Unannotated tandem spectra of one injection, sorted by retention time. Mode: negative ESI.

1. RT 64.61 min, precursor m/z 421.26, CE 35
279.41;7
325.28;23
331.04;5
339.29;13
353.02;8
357.40;100
359.49;7
361.63;6
374.81;11
375.44;39
385.15;6
386.27;24
402.93;18
403.59;7

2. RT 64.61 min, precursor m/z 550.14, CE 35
177.83;6
203.97;13
219.95;9
221.80;84
295.15;4
299.66;5
310.12;5
401.34;11
416.49;5
456.36;100
461.26;8
489.50;4
492.27;7
505.68;7
506.28;7
513.88;12
516.16;53
522.21;7
523.97;11
533.96;12

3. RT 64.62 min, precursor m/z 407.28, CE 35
292.95;28
310.98;100
312.07;21
313.38;5
329.52;4
343.33;33
345.91;5
361.29;86
375.58;5
389.24;99

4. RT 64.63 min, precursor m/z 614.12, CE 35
323.16;14
368.07;51
465.28;54
485.45;9
488.02;5
502.84;5
509.32;6
517.07;5
545.04;11
559.47;4
561.33;11
564.53;43
567.74;27
568.45;100
569.85;21
585.06;4
590.56;27
593.56;5
595.82;89
613.90;27

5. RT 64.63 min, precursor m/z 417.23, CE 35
303.30;5
335.13;6
348.88;10
353.22;100
355.10;5
371.18;39
374.03;7
399.24;36
399.93;9
403.13;9

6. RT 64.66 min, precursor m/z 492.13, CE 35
406.93;5
445.39;20
446.25;9
454.25;41
455.19;22
456.22;100

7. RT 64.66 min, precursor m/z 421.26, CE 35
234.86;6
325.29;11
333.23;6
339.25;7
357.32;100
360.42;8
375.20;45
385.21;11
386.24;17
402.97;17

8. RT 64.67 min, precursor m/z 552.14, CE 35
201.86;8
203.90;21
221.91;59
449.32;8
456.31;100
469.69;5
505.98;15
507.56;6
508.17;5
514.36;20
516.25;25
534.09;13
542.93;9

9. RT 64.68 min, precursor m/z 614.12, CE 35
302.94;22
516.28;60
517.49;29
544.17;40
568.33;52
569.90;59
571.24;36
576.30;16
595.41;100
596.52;6

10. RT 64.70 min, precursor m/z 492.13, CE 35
445.27;25
446.26;11
454.22;69
455.36;63
456.28;100
474.09;8

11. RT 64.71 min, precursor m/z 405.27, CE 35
341.35;32
359.28;100
367.28;5
369.63;5
386.76;9
387.44;16

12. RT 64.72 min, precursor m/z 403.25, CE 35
171.14;5
221.26;5
289.30;14
335.13;10
339.33;83
341.25;5
357.26;100
358.92;8
360.01;5
384.53;5
385.31;30
402.98;7

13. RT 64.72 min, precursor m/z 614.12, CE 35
356.51;6
443.23;17
516.81;15
528.85;22
530.62;49
532.09;22
549.97;4
552.81;28
554.27;25
556.21;5
559.00;12
568.20;27
569.33;11
570.19;5
571.16;30
594.56;6
596.15;100
613.90;13

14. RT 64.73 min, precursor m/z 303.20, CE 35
285.21;100

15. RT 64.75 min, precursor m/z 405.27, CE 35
341.29;34
359.32;100
369.48;8
370.21;4
386.94;9

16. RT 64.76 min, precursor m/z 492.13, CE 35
445.43;20
446.44;9
454.32;45
455.38;28
456.32;100

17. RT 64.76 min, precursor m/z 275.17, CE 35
257.15;100

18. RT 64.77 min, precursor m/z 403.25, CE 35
247.11;5
303.29;5
306.99;15
339.32;100
356.57;13
357.23;67
358.52;9
367.26;5
385.14;17

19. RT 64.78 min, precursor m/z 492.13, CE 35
409.33;6
447.31;12
448.13;12
455.23;41
456.28;100
457.21;47
458.32;100
460.89;4
475.81;5
484.44;5

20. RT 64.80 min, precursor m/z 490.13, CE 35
444.24;4
454.29;100

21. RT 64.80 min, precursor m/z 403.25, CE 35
319.48;5
341.35;23
359.34;100
361.19;4
370.03;10
387.30;8

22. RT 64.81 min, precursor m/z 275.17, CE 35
257.21;100

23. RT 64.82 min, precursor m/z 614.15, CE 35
359.16;25
443.34;5
445.36;10
455.69;18
501.64;10
510.60;6
517.40;16
528.76;11
529.87;12
545.98;15
553.90;12
557.05;16
567.26;13
568.51;38
570.84;21
577.75;26
585.94;15
590.31;7
592.82;10
596.14;100
599.14;16

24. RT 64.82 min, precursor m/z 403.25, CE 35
201.25;4
289.06;9
301.27;5
306.89;6
310.75;7
311.42;10
339.14;69
353.30;5
356.33;6
357.29;100
359.10;13
359.95;8
365.34;7
366.08;5
367.25;6
382.89;6
385.39;46
397.05;13

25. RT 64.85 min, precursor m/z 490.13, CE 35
454.19;100

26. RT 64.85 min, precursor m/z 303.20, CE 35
285.23;100
287.21;4

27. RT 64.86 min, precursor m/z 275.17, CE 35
257.16;100

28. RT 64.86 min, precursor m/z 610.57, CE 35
280.03;36
340.03;7
376.33;18
434.78;34
456.91;12
509.17;8
513.99;11
518.35;17
535.97;8
545.83;31
564.09;35
566.85;41
568.11;44
581.24;72
588.01;17
591.01;24
592.29;100
593.26;15
594.42;9
595.20;11
610.88;9

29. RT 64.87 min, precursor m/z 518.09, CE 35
426.48;6
446.34;20
454.27;7
455.28;22
471.62;5
472.22;5
475.03;10
482.27;100
483.12;7
499.62;6
500.35;5

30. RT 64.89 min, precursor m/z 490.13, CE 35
454.22;100

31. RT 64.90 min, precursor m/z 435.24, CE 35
132.92;5
153.23;9
177.09;5
203.30;6
212.91;6
216.13;15
229.34;6
276.90;17
305.10;5
308.12;7
317.12;14
319.50;8
335.32;27
339.15;11
353.19;18
356.98;9
360.89;10
367.78;9
371.42;20
377.23;5
389.18;100
399.39;17
400.08;23
403.52;6
415.02;5
416.69;21
417.32;15
419.91;5
421.42;6
431.16;7

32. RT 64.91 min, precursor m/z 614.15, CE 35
222.80;24
393.58;30
398.44;10
399.46;7
453.12;7
480.35;10
512.81;11
521.49;15
545.93;5
549.92;11
560.19;8
568.02;100
569.84;9
577.88;59
588.08;12
594.69;5
595.69;28
596.30;28

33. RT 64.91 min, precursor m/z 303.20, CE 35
285.23;100

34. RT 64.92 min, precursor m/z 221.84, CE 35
149.84;4
176.93;10
178.09;10
203.89;100
221.77;11

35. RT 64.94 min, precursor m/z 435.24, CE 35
173.08;4
259.30;5
275.23;39
299.43;10
307.12;8
311.22;12
329.07;9
335.54;13
339.23;37
353.17;10
361.45;10
367.02;21
368.83;14
388.76;100
389.51;15
391.04;18
392.03;16
395.39;5
398.23;18
399.41;12
400.37;37
415.97;5
416.92;38
417.62;17
418.37;6

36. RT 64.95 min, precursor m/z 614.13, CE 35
289.12;14
361.15;18
410.70;13
457.44;22
480.54;15
500.08;11
520.45;10
523.91;4
529.13;27
539.71;23
561.16;16
567.94;28
569.52;25
578.25;15
580.30;16
585.81;7
586.53;14
593.31;8
594.83;41
596.33;100
597.82;16
613.76;9

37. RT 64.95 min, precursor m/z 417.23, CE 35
244.23;7
277.40;5
321.61;6
335.30;22
349.07;10
353.38;100
357.16;11
359.17;11
371.08;89
371.90;13
373.01;7
380.13;5
385.42;15
393.76;4
399.16;48

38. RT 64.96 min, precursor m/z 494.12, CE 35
398.06;6
436.29;6
447.35;13
448.29;19
452.03;5
455.37;46
456.27;100
457.26;83
458.19;87
475.27;7
475.87;11
484.79;15

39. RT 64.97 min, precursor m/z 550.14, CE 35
201.38;4
201.99;17
202.85;13
219.89;54
220.99;25
247.86;6
293.22;11
340.11;5
378.91;6
391.12;5
454.22;31
455.24;100
463.25;11
470.47;12
475.18;5
477.37;5
500.12;9
505.08;44
505.93;28
506.74;14
510.97;19
514.18;10
515.23;38
520.16;10
527.46;17
533.13;27

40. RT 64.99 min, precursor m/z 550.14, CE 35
201.91;24
219.83;53
454.29;100
512.18;5
514.21;25
532.24;14

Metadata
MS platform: LTQ-FT (Thermo Fisher Scientific)
Sample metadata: blank injection
Title: LC-MS analysis of parsley
Repository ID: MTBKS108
